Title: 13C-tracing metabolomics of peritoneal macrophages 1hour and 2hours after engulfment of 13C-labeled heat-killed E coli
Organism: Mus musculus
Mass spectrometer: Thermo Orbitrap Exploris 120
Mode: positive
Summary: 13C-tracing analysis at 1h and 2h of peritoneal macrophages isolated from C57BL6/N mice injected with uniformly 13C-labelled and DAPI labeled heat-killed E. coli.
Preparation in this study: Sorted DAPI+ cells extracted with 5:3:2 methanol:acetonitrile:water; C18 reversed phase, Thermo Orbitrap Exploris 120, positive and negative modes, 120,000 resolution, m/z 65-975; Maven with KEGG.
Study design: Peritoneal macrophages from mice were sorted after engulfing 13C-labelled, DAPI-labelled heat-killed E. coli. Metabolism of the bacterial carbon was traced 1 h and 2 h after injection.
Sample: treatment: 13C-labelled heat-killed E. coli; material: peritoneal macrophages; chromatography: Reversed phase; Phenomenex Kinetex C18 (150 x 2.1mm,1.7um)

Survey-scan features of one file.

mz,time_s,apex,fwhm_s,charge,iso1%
213.600,120,1.2e5,2,-,-
340.230,120,1.1e5,1,-,-
348.274,120,1.1e5,2,-,-
428.194,120,1.1e5,2,-,-
814.559,120,8.2e4,16,-,-
326.215,120,8.0e4,2,-,-
350.217,120,7.9e4,2,-,-
683.471,120,7.2e4,1,-,-
234.114,120,6.7e4,2,-,-
369.204,120,6.5e4,2,-,-
195.138,120,6.3e4,8,-,-
837.548,120,6.2e4,14,-,-
527.317,120,5.9e4,10,-,-
235.130,120,5.5e4,3,-,-
357.239,120,5.2e4,5,-,-
364.269,120,4.3e4,8,-,-
627.535,120,9.7e4,15,1,46
185.117,120,9.3e4,2,-,-
155.107,120,8.6e4,4,-,-
426.171,120,7.2e4,2,-,-
318.300,120,6.0e4,2,-,-
393.298,120,5.1e4,9,-,-
470.309,120,5.1e4,2,-,-
302.305,121,3.7e5,2,1,16
443.241,121,1.8e5,2,1,27
369.263,121,1.3e5,2,-,-
841.578,121,7.7e4,18,1,42
241.216,121,7.6e4,5,-,-
211.133,121,5.9e4,7,-,-
544.347,121,5.8e4,2,-,-
369.352,121,5.7e4,21,-,-
231.106,121,5.3e4,1,-,-
411.189,121,4.8e4,2,-,-
349.199,121,4.3e4,6,-,-
128.082,121,4.2e4,2,-,-
784.513,121,3.7e4,14,-,-
450.343,121,3.5e5,2,1,30
155.143,121,9.9e4,6,-,-
136.022,121,8.2e4,3,-,-
810.527,121,6.3e4,12,-,-
815.562,121,5.3e4,6,-,-
408.259,121,4.8e4,2,-,-
374.290,121,4.7e4,9,-,-
341.157,121,4.3e4,2,-,-
788.544,121,3.2e5,20,1,48
385.183,121,8.6e4,2,-,-
425.251,121,4.6e4,5,-,-
888.568,121,4.2e4,8,-,-
309.131,121,4.1e4,2,-,-
224.992,121,4.0e4,17,-,-
272.258,121,2.1e5,2,-,-
69.070,121,1.2e5,2,-,-
143.143,121,8.7e4,1,-,-
838.560,121,7.9e4,21,-,-
270.316,121,6.7e4,2,-,-
416.337,122,2.7e5,1,1,22
840.575,122,1.4e5,22,-,-
261.110,122,1.3e5,2,-,-
836.544,122,9.3e4,17,-,-
369.225,122,8.3e4,11,-,-
247.227,122,5.5e4,3,-,-
214.253,122,5.2e4,4,-,-
265.177,122,4.3e4,5,-,-
228.196,122,8.1e5,2,1,15
372.311,122,6.1e5,1,1,20
250.178,122,5.9e5,2,1,14
282.279,122,3.7e5,2,1,20
812.544,122,2.6e5,21,1,55
546.488,122,2.5e5,13,-,-
397.324,122,1.9e5,8,-,-
351.214,122,1.2e5,9,-,-
211.169,122,7.2e4,8,-,-
496.340,122,6.1e4,16,-,-
294.939,122,6.0e4,16,-,-
909.547,122,5.5e4,12,-,-
295.190,122,4.3e4,2,-,-
781.593,122,3.8e4,2,-,-
158.964,122,1.2e5,12,-,-
133.033,122,4.1e4,3,-,-
191.164,123,1.5e5,1,-,-
216.923,123,5.4e4,8,-,-
284.295,123,7.0e5,2,1,19
442.353,123,1.4e5,2,-,-
133.101,123,5.6e4,2,-,-
173.154,123,4.9e4,7,-,-
316.321,123,3.9e4,2,-,-
398.327,123,1.8e5,2,-,-
223.064,123,1.3e5,2,-,-
839.563,123,4.9e4,10,-,-
342.373,123,4.3e4,4,-,-
304.300,123,4.8e5,2,1,25
409.162,123,2.8e5,2,1,31
387.180,123,1.4e5,1,-,-
616.177,123,1.2e5,4,1,40
404.207,123,9.0e4,1,-,-
834.526,123,4.6e4,11,-,-
425.136,123,4.5e4,1,-,-
814.631,123,4.1e4,2,-,-
301.075,124,3.3e5,2,1,19
448.342,124,2.3e5,2,1,30
335.219,124,5.3e4,11,-,-
195.174,124,4.7e4,1,-,-
239.201,124,4.0e4,5,-,-
169.159,124,4.0e4,5,-,-
151.075,124,2.4e5,2,-,-
203.201,124,1.7e5,2,-,-
210.185,124,8.5e4,2,-,-
213.600,124,7.3e4,3,-,-
185.190,124,6.5e4,2,-,-
153.127,124,5.0e4,5,-,-
225.185,124,4.8e4,13,-,-
223.169,124,4.3e4,4,-,-
128.118,124,3.7e5,1,-,-
101.071,124,3.5e5,3,-,-
110.071,124,3.4e5,3,-,-
111.092,124,2.7e5,3,-,-
376.306,124,2.2e5,2,1,27
375.212,124,2.0e5,2,-,-
277.216,124,1.6e5,2,-,-
369.204,124,1.4e5,1,-,-
530.324,124,1.2e5,3,1,25
192.138,124,1.1e5,2,-,-
185.117,124,9.4e4,2,-,-
185.154,124,8.1e4,3,-,-
470.309,124,8.0e4,2,-,-
348.274,124,7.9e4,2,-,-
387.168,124,7.4e4,1,-,-
385.167,124,6.6e4,1,-,-
386.327,124,6.4e4,2,-,-
336.278,124,5.8e4,9,-,-
142.098,124,5.3e4,4,-,-
114.103,124,5.1e4,3,-,-
293.211,124,4.7e4,8,-,-
424.342,124,1.5e5,2,1,25
767.434,124,1.4e5,1,-,-
547.492,124,1.0e5,11,-,-
750.624,124,5.6e4,20,-,-
215.164,124,5.6e4,2,-,-
690.563,124,5.1e4,15,-,-
706.594,124,3.8e4,2,-,-
319.224,124,3.8e4,5,-,-
703.510,124,3.7e4,5,-,-
461.273,125,2.1e5,2,-,-
260.168,125,1.6e5,3,-,-
766.539,125,1.3e5,17,-,-
341.196,125,6.7e4,1,-,-
243.196,125,5.7e4,3,-,-
385.333,125,4.9e4,14,-,-
249.146,125,4.1e4,3,-,-
333.204,125,4.1e4,2,-,-
323.183,125,3.9e4,2,-,-
214.145,125,3.8e4,7,-,-
371.327,125,6.1e5,2,1,21
393.309,125,2.9e5,2,1,22
255.232,125,1.4e5,4,-,-
258.279,125,1.0e5,3,-,-
335.306,125,8.0e4,11,-,-
723.542,125,5.0e4,5,-,-
141.102,125,4.4e4,1,-,-
780.553,125,4.1e5,24,-,-
225.148,125,7.8e4,1,-,-
225.196,125,7.1e4,2,-,-
754.571,125,6.4e4,6,-,-
531.241,125,4.9e4,1,-,-
743.576,125,4.6e4,5,-,-
247.227,125,3.8e4,1,-,-
425.356,126,5.1e4,28,-,-
791.578,126,4.1e4,2,-,-
327.008,126,2.9e5,2,-,-
298.347,126,1.5e5,2,1,27
331.002,126,9.7e4,1,-,-
311.185,126,9.0e4,2,-,-
299.183,126,6.9e4,2,-,-
123.079,126,6.3e4,4,-,-
329.005,126,3.0e5,2,-,-
398.842,126,1.6e5,21,-,-
330.337,126,1.5e5,2,-,-
199.180,126,1.0e5,3,-,-
429.399,126,6.4e4,1,-,-
273.242,126,5.7e4,7,-,-
828.552,126,5.5e4,16,-,-
560.369,126,4.4e4,2,-,-
701.560,126,2.3e5,16,-,-
727.565,126,5.2e4,5,-,-
767.435,127,1.8e5,1,-,-
524.275,127,9.6e4,5,1,39
787.668,127,7.7e4,19,-,-
404.124,127,5.6e4,1,-,-
352.291,127,4.1e5,19,-,-
398.340,127,2.5e5,25,1,18
700.528,127,2.4e5,19,-,-
717.526,127,1.9e5,17,-,-
119.086,127,1.1e5,2,-,-
444.369,127,1.0e5,2,-,-
151.112,127,7.9e4,4,-,-
527.275,127,6.8e4,2,-,-
495.152,127,5.3e4,2,-,-
452.249,127,4.6e4,2,-,-
730.574,127,4.1e4,4,-,-
793.559,127,4.0e4,6,-,-
483.249,127,7.1e5,2,1,25
281.138,127,5.2e5,2,1,17
867.372,127,4.6e5,1,1,51
407.346,127,2.7e5,22,2,54
295.118,127,2.1e5,2,-,-
397.201,127,2.0e5,2,-,-
119.085,127,1.9e5,2,-,-
416.396,127,1.9e5,2,-,-
814.546,127,1.8e5,1,1,46
505.181,127,1.4e5,2,-,-
462.249,127,1.2e5,2,-,-
172.170,127,1.2e5,2,-,-
554.273,127,1.2e5,2,-,-
299.149,127,1.1e5,1,-,-
94.600,127,1.1e5,1,-,-
555.318,127,1.1e5,2,-,-
135.081,127,9.9e4,2,-,-
414.389,127,8.6e4,1,-,-
256.582,127,8.3e4,1,-,-
249.206,127,8.0e4,1,-,-
488.301,127,7.8e4,3,-,-
235.133,127,6.8e4,2,-,-
444.238,127,6.3e4,2,-,-
177.127,127,6.2e4,1,-,-
109.299,127,5.9e4,2,-,-
342.780,127,5.8e4,8,-,-
103.803,127,5.8e4,2,-,-
165.076,127,5.7e4,1,-,-
457.205,127,4.9e4,2,-,-
422.324,127,4.8e4,2,-,-
169.122,127,4.6e4,3,-,-
681.495,127,4.2e4,2,-,-
207.174,127,4.2e4,5,-,-
458.254,127,4.1e5,2,1,23
295.190,127,2.3e5,2,-,-
517.291,127,2.2e5,3,1,35
446.254,127,1.8e5,2,1,23
501.296,127,1.8e5,2,-,-
271.188,127,1.6e5,1,-,-
476.265,127,1.4e5,2,-,-
253.264,127,1.4e5,6,-,-
549.380,127,1.4e5,1,-,-
499.280,127,1.3e5,2,-,-
183.174,127,1.1e5,8,-,-
515.275,127,8.3e4,2,-,-
814.632,127,5.1e4,2,-,-
253.216,127,4.4e4,8,-,-
770.565,127,4.4e4,4,-,-
759.573,128,6.4e5,19,-,-
545.286,128,2.1e5,2,1,34
540.307,128,1.9e5,1,-,-
721.594,128,1.7e5,18,-,-
473.264,128,1.6e5,3,-,-
811.669,128,1.6e5,24,-,-
542.323,128,1.4e5,1,-,-
527.367,128,1.2e5,1,2,54
567.318,128,1.2e5,3,-,-
351.283,128,5.5e4,8,-,-
202.188,128,5.2e4,2,-,-
406.338,128,5.1e4,8,-,-
720.554,128,3.8e4,4,-,-
784.586,128,6.9e5,20,1,53
813.685,128,6.8e5,25,1,57
752.559,128,5.2e5,26,-,-
716.523,128,4.0e5,20,-,-
505.353,128,1.9e5,2,2,59
402.358,128,1.7e5,2,-,-
718.575,128,1.6e5,21,-,-
838.633,128,1.5e5,23,-,-
528.308,128,1.2e5,2,-,-
689.560,128,1.1e5,19,-,-
297.242,128,9.2e4,18,-,-
731.607,128,9.1e4,19,1,47
184.073,128,8.2e4,19,-,-
704.524,128,6.3e4,23,-,-
279.232,128,4.8e4,22,-,-
335.220,128,3.9e4,4,-,-
788.617,128,3.3e5,30,-,-
483.340,128,3.2e5,2,2,58
538.387,128,2.3e5,5,1,40
485.818,128,1.9e5,2,2,45
352.793,128,1.8e5,20,-,-
78.175,128,1.7e5,22,-,-
507.831,128,1.3e5,2,-,-
701.532,128,1.2e5,19,-,-
342.278,128,1.0e5,11,-,-
702.563,128,1.0e5,15,-,-
792.555,128,9.9e4,15,-,-
823.641,128,9.0e4,22,-,-
373.295,128,7.1e4,2,-,-
378.212,128,6.2e4,2,-,-
755.578,128,4.1e4,4,-,-
461.327,128,3.6e5,2,2,52
201.185,128,3.0e5,2,-,-
463.805,128,2.5e5,2,2,41
344.289,128,1.7e5,18,-,-
300.290,128,1.3e5,2,-,-
780.590,128,9.2e4,51,-,-
659.984,128,6.7e4,3,-,-
738.506,128,6.4e4,26,-,-
444.269,128,5.9e4,2,-,-
165.164,128,5.6e4,2,-,-
681.996,128,4.8e4,3,-,-
439.314,129,3.7e5,2,2,46
441.792,129,2.4e5,2,2,51
286.310,129,2.1e5,4,-,-
413.287,129,2.0e5,2,-,-
526.293,129,1.5e5,6,1,34
763.604,129,1.2e5,18,-,-
812.672,129,9.1e4,24,-,-
773.626,129,6.2e4,21,-,-
341.251,129,4.0e4,12,-,-
408.293,129,6.1e5,2,1,29
705.581,129,3.2e5,19,1,15
792.590,129,1.9e5,22,-,-
796.586,129,1.6e5,27,-,-
860.593,129,9.9e4,2,-,-
370.368,129,9.9e4,2,-,-
422.256,129,7.3e4,1,-,-
723.542,129,4.5e4,3,-,-
87.092,129,8.0e5,2,-,-
128.118,129,7.9e5,2,-,-
99.056,129,7.3e5,2,-,-
101.071,129,7.2e5,2,-,-
111.092,129,6.3e5,2,-,-
140.082,129,4.4e5,2,-,-
97.076,129,4.2e5,2,-,-
419.778,129,2.7e5,2,2,46
417.301,129,2.5e5,2,2,60
103.087,129,1.9e5,2,-,-
99.092,129,1.9e5,2,-,-
816.568,129,1.8e5,2,1,64
114.103,129,1.4e5,2,-,-
835.667,129,1.4e5,41,-,-
137.133,129,1.2e5,2,-,-
76.039,129,1.1e5,5,-,-
659.482,129,7.8e4,5,-,-
821.524,129,7.3e4,2,-,-
692.559,129,6.6e4,18,-,-
117.066,129,6.3e4,3,-,-
130.134,129,6.2e4,4,-,-
121.064,129,3.9e4,2,-,-
96.056,129,3.8e4,4,-,-
332.331,130,4.8e5,3,1,25
772.543,130,3.4e5,2,1,44
115.050,130,2.1e5,2,-,-
397.765,130,1.4e5,2,-,-
250.119,130,1.4e5,2,-,-
395.288,130,1.2e5,1,-,-
777.497,130,1.1e5,2,1,60
839.636,130,7.4e4,20,-,-
820.622,130,5.8e4,14,-,-
400.243,130,5.5e4,2,-,-
478.322,130,4.9e4,1,-,-
728.516,130,5.8e5,2,1,40
833.587,130,2.4e5,36,-,-
212.201,130,2.3e5,2,-,-
733.471,130,2.0e5,2,1,37
744.555,130,1.1e5,26,-,-
183.138,130,6.7e4,3,-,-
382.333,130,5.8e4,14,-,-
371.228,130,4.7e4,1,-,-
448.291,130,4.3e4,6,-,-
684.490,130,7.7e5,2,1,39
761.589,130,5.1e5,28,-,-
736.576,130,1.5e5,22,-,-
794.571,130,1.4e5,14,-,-
428.373,130,6.8e4,2,-,-
327.201,130,6.1e4,4,-,-
727.565,130,5.9e4,16,-,-
185.154,130,3.8e4,2,-,-
640.463,130,8.4e5,2,1,36
689.445,130,3.4e5,2,1,34
84.286,130,6.0e4,19,-,-
394.277,130,5.8e4,2,-,-
645.419,131,3.9e5,2,1,33
110.522,131,1.4e5,2,-,-
191.143,131,1.0e5,2,-,-
283.175,131,9.9e4,4,-,-
668.495,131,5.3e4,2,-,-
596.437,131,9.5e5,2,1,35
552.411,131,8.6e5,2,1,30
601.393,131,4.6e5,2,1,36
742.539,131,3.0e5,19,-,-
781.556,131,2.2e5,19,-,-
789.621,131,1.5e5,19,-,-
414.358,131,8.6e4,3,-,-
235.133,131,7.9e4,2,-,-
78.287,131,7.1e4,18,-,-
239.149,131,6.6e4,4,-,-
624.468,131,6.1e4,2,-,-
478.293,131,5.7e4,5,-,-
66.271,131,4.3e4,1,-,-
207.174,131,3.9e4,4,-,-
195.123,131,3.8e4,1,-,-
557.366,131,4.2e5,2,1,35
183.080,131,2.1e5,2,-,-
288.253,131,1.6e5,2,-,-
819.609,131,9.2e4,21,-,-
767.543,131,7.1e4,19,-,-
